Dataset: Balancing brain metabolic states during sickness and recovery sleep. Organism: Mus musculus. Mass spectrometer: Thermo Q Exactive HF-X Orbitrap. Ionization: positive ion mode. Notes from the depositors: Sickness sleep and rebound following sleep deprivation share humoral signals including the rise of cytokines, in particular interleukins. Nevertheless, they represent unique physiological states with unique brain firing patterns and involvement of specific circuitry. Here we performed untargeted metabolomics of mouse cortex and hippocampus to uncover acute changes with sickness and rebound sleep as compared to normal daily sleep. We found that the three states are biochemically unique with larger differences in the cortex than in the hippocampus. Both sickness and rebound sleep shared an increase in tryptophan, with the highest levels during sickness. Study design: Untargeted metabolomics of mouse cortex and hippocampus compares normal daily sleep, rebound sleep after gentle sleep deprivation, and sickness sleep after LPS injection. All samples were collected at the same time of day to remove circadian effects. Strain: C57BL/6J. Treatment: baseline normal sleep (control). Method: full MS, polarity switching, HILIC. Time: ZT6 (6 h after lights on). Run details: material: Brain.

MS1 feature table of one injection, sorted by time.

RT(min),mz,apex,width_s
7.31,235.1367,1.5e5,33
7.31,145.0970,1.4e5,8
7.31,127.0866,1.3e5,39
7.31,194.1061,1.2e5,30
7.33,122.0730,2.5e6,6
7.33,116.0705,6.1e5,28
7.33,447.1160,2.4e5,321
7.33,122.4774,2.4e5,10
7.33,125.1072,2.0e5,37
7.35,122.0948,2.7e6,5
7.35,212.0982,1.9e6,8
7.35,122.0872,1.8e6,5
7.35,122.0740,1.7e6,8
7.35,333.1717,1.6e6,10
7.35,122.0877,1.0e6,11
7.35,243.1613,3.9e5,8
7.35,163.1108,3.7e5,9
7.35,200.0617,3.0e5,8
7.35,210.0795,2.0e5,56
7.35,285.2977,1.4e5,25
7.35,256.2632,1.2e5,22
7.37,391.9599,4.9e5,32
7.37,360.2155,2.6e5,9
7.37,225.1475,2.4e5,8
7.37,445.1643,2.3e5,36
7.37,74.0721,2.3e5,9
7.37,396.9156,2.2e5,33
7.39,280.1619,3.1e5,467
7.39,125.0597,1.2e5,64
7.41,135.1015,2.9e6,7
7.41,121.6927,1.8e5,11
7.41,116.1069,1.6e5,35
7.43,124.0969,2.2e6,27
7.43,390.9638,1.5e5,61
7.45,134.1175,1.1e6,15
7.45,195.1227,3.7e5,26
7.45,97.0049,2.7e5,9
7.45,201.1484,1.5e5,117
7.45,371.1007,1.2e5,49
7.47,104.0624,2.2e5,7
